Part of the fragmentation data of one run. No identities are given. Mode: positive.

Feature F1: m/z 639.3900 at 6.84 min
m=89.0622 h=1 / m=121.0674 h=1 / m=133.0889 h=2 / m=247.2097 h=1 / m=365.1416 h=1 / m=636.3818 h=2 / m=636.8840 h=1 / m=637.3828 h=1 / m=639.3890 h=100

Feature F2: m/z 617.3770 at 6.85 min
m=121.0676 h=1 / m=133.0887 h=1 / m=247.2109 h=1 / m=477.9958 h=1 / m=540.0121 h=3 / m=558.0226 h=1 / m=614.3665 h=2 / m=614.8691 h=1 / m=615.3704 h=1 / m=617.3757 h=100

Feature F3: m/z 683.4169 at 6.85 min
m=89.0623 h=2 / m=133.0885 h=2 / m=177.1143 h=1 / m=341.2714 h=1 / m=366.1434 h=1 / m=617.3721 h=1 / m=617.8775 h=1 / m=680.4058 h=1 / m=680.9077 h=1 / m=683.4160 h=100

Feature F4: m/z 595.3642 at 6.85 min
m=89.0621 h=1 / m=121.0670 h=1 / m=133.0887 h=1 / m=247.2097 h=1 / m=552.3074 h=1 / m=592.3543 h=2 / m=592.8540 h=1 / m=593.3566 h=1 / m=595.3624 h=100

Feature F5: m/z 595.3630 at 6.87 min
m=89.0624 h=1 / m=121.0676 h=1 / m=133.0887 h=1 / m=147.0835 h=1 / m=177.1160 h=1 / m=247.2099 h=1 / m=592.3539 h=2 / m=592.8532 h=1 / m=593.3621 h=1 / m=595.3624 h=100

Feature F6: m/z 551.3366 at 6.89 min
m=89.0630 h=1 / m=121.0677 h=1 / m=133.0888 h=1 / m=247.2085 h=1 / m=271.1561 h=1 / m=548.3282 h=2 / m=548.8294 h=2 / m=549.3270 h=1 / m=551.3359 h=100

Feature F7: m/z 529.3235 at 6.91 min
m=89.0639 h=2 / m=121.0662 h=2 / m=233.0773 h=1 / m=466.2546 h=1 / m=526.3213 h=2 / m=526.6479 h=1 / m=526.8176 h=3 / m=526.9905 h=1 / m=527.3187 h=3 / m=529.3233 h=100

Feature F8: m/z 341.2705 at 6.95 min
m=105.0362 h=11 / m=123.1209 h=1 / m=163.0788 h=6 / m=164.0792 h=1 / m=311.0959 h=1 / m=341.2706 h=100

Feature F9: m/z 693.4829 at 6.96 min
m=337.1088 h=2 / m=379.1552 h=4 / m=380.1594 h=1 / m=661.3939 h=1 / m=690.4233 h=13 / m=690.9245 h=10 / m=691.3329 h=4 / m=691.4261 h=6 / m=691.9309 h=1 / m=693.4830 h=100

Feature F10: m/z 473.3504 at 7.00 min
m=472.3062 h=1 / m=472.8039 h=1 / m=473.3509 h=100

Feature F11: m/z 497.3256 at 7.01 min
m=89.0619 h=1 / m=133.0893 h=3 / m=379.1686 h=1 / m=415.1841 h=1 / m=433.1990 h=1 / m=451.2111 h=1 / m=494.3172 h=2 / m=494.8151 h=1 / m=495.3192 h=1 / m=497.3248 h=100

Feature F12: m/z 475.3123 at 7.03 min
m=473.3508 h=100 / m=475.3112 h=43

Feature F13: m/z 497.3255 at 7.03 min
m=89.0630 h=1 / m=133.0890 h=2 / m=379.1677 h=1 / m=397.1789 h=1 / m=415.1856 h=1 / m=433.1977 h=1 / m=494.3149 h=2 / m=494.8147 h=2 / m=495.3284 h=1 / m=497.3249 h=100

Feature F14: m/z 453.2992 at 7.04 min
m=85.1027 h=1 / m=89.0632 h=3 / m=133.0890 h=2 / m=251.0886 h=1 / m=277.0988 h=1 / m=385.1808 h=1 / m=450.2897 h=6 / m=450.7919 h=4 / m=451.2986 h=1 / m=453.2980 h=100

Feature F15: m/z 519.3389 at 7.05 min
m=516.3323 h=2 / m=517.3769 h=65 / m=519.3380 h=100

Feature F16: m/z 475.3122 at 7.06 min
m=472.3037 h=2 / m=472.8051 h=3 / m=473.3505 h=77 / m=475.3112 h=100

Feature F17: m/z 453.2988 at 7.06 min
m=85.1055 h=1 / m=89.0625 h=2 / m=133.0892 h=3 / m=189.1658 h=1 / m=233.0735 h=2 / m=385.1834 h=1 / m=450.2894 h=5 / m=450.7878 h=5 / m=451.2969 h=1 / m=453.2979 h=100

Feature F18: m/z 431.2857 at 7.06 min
m=428.2783 h=5 / m=428.7786 h=5 / m=429.3241 h=100 / m=431.2850 h=53

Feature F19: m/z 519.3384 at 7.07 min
m=89.0608 h=1 / m=133.0878 h=1 / m=395.1401 h=1 / m=449.1722 h=1 / m=516.3317 h=2 / m=516.8345 h=1 / m=517.3777 h=17 / m=519.3379 h=100

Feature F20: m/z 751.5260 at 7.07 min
m=751.5257 h=100

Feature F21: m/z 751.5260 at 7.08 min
m=751.5258 h=100

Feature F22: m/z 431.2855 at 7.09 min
m=89.0632 h=7 / m=133.0900 h=2 / m=189.0469 h=3 / m=233.0760 h=3 / m=393.3586 h=2 / m=406.7668 h=4 / m=428.2749 h=9 / m=428.7797 h=14 / m=429.3240 h=54 / m=431.2843 h=100

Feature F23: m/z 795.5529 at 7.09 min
m=795.5524 h=100

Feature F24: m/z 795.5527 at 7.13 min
m=795.5515 h=100

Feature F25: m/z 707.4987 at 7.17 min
m=707.4988 h=100

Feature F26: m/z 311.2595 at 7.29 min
m=149.0621 h=12 / m=178.1368 h=4 / m=200.8584 h=5 / m=311.2600 h=100

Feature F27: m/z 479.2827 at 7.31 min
m=137.0022 h=50 / m=173.0021 h=7 / m=191.0133 h=20 / m=200.9975 h=11 / m=219.0083 h=100 / m=220.0103 h=9 / m=237.0187 h=10 / m=275.0711 h=7 / m=293.0824 h=8 / m=477.3237 h=7

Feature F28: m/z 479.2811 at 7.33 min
m=133.0872 h=8 / m=137.0023 h=48 / m=191.0150 h=11 / m=200.9966 h=13 / m=219.0079 h=100 / m=220.0120 h=9 / m=293.0796 h=7 / m=349.1455 h=7 / m=359.1830 h=15 / m=477.3199 h=28

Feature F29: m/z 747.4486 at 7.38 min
m=315.0978 h=3 / m=389.1752 h=9 / m=445.2375 h=100 / m=446.2397 h=27 / m=447.2415 h=3

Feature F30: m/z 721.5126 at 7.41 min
m=719.4936 h=1 / m=721.5131 h=100

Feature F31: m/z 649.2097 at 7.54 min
m=149.0612 h=16 / m=203.0569 h=3 / m=337.1078 h=24 / m=338.1106 h=6 / m=365.1416 h=3 / m=585.4205 h=11 / m=586.4174 h=6 / m=647.3394 h=4 / m=647.4288 h=100 / m=649.2089 h=59

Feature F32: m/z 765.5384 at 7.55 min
m=451.2682 h=17 / m=452.2794 h=4 / m=765.5406 h=100

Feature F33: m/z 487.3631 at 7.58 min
m=423.3324 h=3 / m=469.3285 h=12 / m=470.3336 h=4 / m=485.3332 h=5 / m=487.3661 h=100

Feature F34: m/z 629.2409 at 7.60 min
m=189.0219 h=2 / m=261.1128 h=36 / m=262.1154 h=7 / m=409.1295 h=34 / m=410.1325 h=7 / m=507.2052 h=12 / m=508.2044 h=3 / m=627.2886 h=2 / m=627.4099 h=2 / m=629.2408 h=100

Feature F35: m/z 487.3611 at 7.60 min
m=285.1852 h=3 / m=345.2054 h=3 / m=381.3199 h=5 / m=423.3289 h=19 / m=424.3328 h=5 / m=469.3359 h=58 / m=470.3401 h=23 / m=471.3433 h=3 / m=485.3346 h=4 / m=487.3643 h=100

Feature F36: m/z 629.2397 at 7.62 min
m=189.0206 h=3 / m=261.1127 h=32 / m=262.1156 h=6 / m=287.0921 h=3 / m=409.1301 h=26 / m=410.1289 h=6 / m=507.2001 h=11 / m=508.2111 h=4 / m=626.3395 h=4 / m=629.2400 h=100

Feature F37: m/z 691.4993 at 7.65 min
m=395.3703 h=4 / m=396.3734 h=2 / m=631.3877 h=1 / m=631.4229 h=2 / m=689.4374 h=2 / m=689.4869 h=2 / m=691.5000 h=100

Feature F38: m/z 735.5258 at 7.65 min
m=615.4331 h=5 / m=616.4308 h=3 / m=689.3506 h=1 / m=732.5160 h=1 / m=733.4706 h=2 / m=735.5275 h=100

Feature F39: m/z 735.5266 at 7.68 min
m=89.0625 h=1 / m=616.4197 h=1 / m=732.4763 h=1 / m=733.4589 h=3 / m=733.5048 h=3 / m=733.9642 h=2 / m=735.5266 h=100

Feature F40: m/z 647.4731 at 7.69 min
m=337.1096 h=7 / m=531.2684 h=1 / m=644.4406 h=1 / m=645.4012 h=1 / m=645.4484 h=2 / m=647.4737 h=100

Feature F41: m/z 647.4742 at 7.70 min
m=89.0591 h=1 / m=337.1062 h=5 / m=338.1077 h=1 / m=644.4066 h=1 / m=644.4633 h=1 / m=645.4061 h=2 / m=645.4491 h=2 / m=645.8600 h=1 / m=647.4728 h=100

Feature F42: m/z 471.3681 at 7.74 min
m=194.9415 h=2 / m=383.3347 h=7 / m=384.3448 h=1 / m=425.3428 h=4 / m=426.3446 h=1 / m=427.3404 h=2 / m=435.3342 h=1 / m=453.3426 h=16 / m=454.3428 h=6 / m=471.3693 h=100

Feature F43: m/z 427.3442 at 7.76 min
m=125.0601 h=3 / m=125.0964 h=7 / m=151.0785 h=12 / m=179.0739 h=10 / m=197.0844 h=10 / m=207.0661 h=5 / m=225.0778 h=17 / m=226.0802 h=2 / m=425.3527 h=2 / m=427.3416 h=100

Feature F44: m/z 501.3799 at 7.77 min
m=142.0896 h=5 / m=154.0846 h=3 / m=465.3391 h=7 / m=498.3605 h=2 / m=499.3806 h=16 / m=501.3787 h=100

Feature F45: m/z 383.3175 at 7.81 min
m=111.0382 h=4 / m=113.0191 h=4 / m=127.0338 h=7 / m=129.0500 h=10 / m=131.0494 h=4 / m=145.0467 h=7 / m=363.3204 h=6 / m=365.3055 h=5 / m=381.3331 h=38 / m=383.3177 h=100

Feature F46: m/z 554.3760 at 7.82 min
m=517.3295 h=3 / m=519.3467 h=3 / m=551.3706 h=5 / m=554.3753 h=100

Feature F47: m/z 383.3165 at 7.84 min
m=111.0386 h=11 / m=129.0503 h=15 / m=131.0321 h=4 / m=145.0451 h=10 / m=363.3220 h=11 / m=365.3022 h=6 / m=381.2892 h=4 / m=381.3329 h=46 / m=383.3155 h=100

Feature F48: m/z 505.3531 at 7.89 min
m=156.0759 h=2 / m=337.1649 h=2 / m=465.3362 h=2 / m=502.3847 h=20 / m=503.3392 h=4 / m=503.3740 h=5 / m=505.3544 h=100

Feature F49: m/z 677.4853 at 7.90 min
m=337.1100 h=10 / m=365.1389 h=11 / m=675.4477 h=3 / m=675.4886 h=2 / m=677.4856 h=100

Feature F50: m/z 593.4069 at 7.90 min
m=393.3468 h=2 / m=411.3656 h=6 / m=412.3701 h=2 / m=590.4247 h=4 / m=591.3127 h=5 / m=591.3941 h=8 / m=593.4070 h=100

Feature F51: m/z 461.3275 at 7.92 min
m=80.9491 h=3 / m=293.1416 h=4 / m=343.2200 h=3 / m=383.3164 h=4 / m=422.3541 h=4 / m=441.3643 h=3 / m=458.3600 h=19 / m=459.3665 h=5 / m=461.3265 h=100

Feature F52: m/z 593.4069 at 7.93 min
m=393.3552 h=7 / m=394.3568 h=2 / m=411.3669 h=6 / m=477.3381 h=3 / m=589.4396 h=2 / m=590.4353 h=56 / m=591.3218 h=3 / m=591.4358 h=21 / m=593.4058 h=100

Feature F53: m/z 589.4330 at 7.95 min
m=177.1305 h=4 / m=393.3561 h=3 / m=394.3577 h=2 / m=395.2011 h=2 / m=411.3716 h=5 / m=519.2628 h=3 / m=586.2404 h=2 / m=587.3085 h=3 / m=587.3746 h=2 / m=589.4300 h=100

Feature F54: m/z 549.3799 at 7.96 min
m=480.3715 h=2 / m=545.3981 h=2 / m=546.4092 h=52 / m=547.4058 h=16 / m=549.3786 h=100

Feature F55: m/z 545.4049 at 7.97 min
m=115.0749 h=1 / m=337.1107 h=1 / m=486.2503 h=1 / m=543.3899 h=2 / m=545.4062 h=100

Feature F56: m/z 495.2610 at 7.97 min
m=385.1489 h=49 / m=439.2037 h=39 / m=441.2163 h=95 / m=442.2182 h=15 / m=493.3292 h=30 / m=495.2643 h=100

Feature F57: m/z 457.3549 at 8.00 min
m=109.1017 h=1 / m=147.1215 h=1 / m=175.1476 h=2 / m=189.1653 h=2 / m=215.1872 h=2 / m=231.2205 h=1 / m=261.2302 h=1 / m=421.3500 h=2 / m=455.3308 h=1 / m=457.3535 h=100

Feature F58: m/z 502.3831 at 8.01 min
m=499.3782 h=21 / m=500.3647 h=10 / m=502.3801 h=100

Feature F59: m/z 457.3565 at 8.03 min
m=107.0885 h=3 / m=149.0996 h=3 / m=165.1325 h=4 / m=368.3368 h=3 / m=439.3185 h=6 / m=440.3309 h=3 / m=455.3399 h=5 / m=457.3543 h=100

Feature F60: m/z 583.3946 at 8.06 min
m=558.0190 h=2 / m=580.4548 h=2 / m=581.3414 h=3 / m=581.4094 h=3 / m=583.3950 h=100

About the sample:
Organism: Homo sapiens
Instrument: maXis
Study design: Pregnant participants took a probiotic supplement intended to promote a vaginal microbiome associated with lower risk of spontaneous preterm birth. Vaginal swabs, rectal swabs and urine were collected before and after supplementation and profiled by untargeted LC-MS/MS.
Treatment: before probiotic supplement
Clinical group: pregnant
Method: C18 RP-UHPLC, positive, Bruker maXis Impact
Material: rectal swab
Project: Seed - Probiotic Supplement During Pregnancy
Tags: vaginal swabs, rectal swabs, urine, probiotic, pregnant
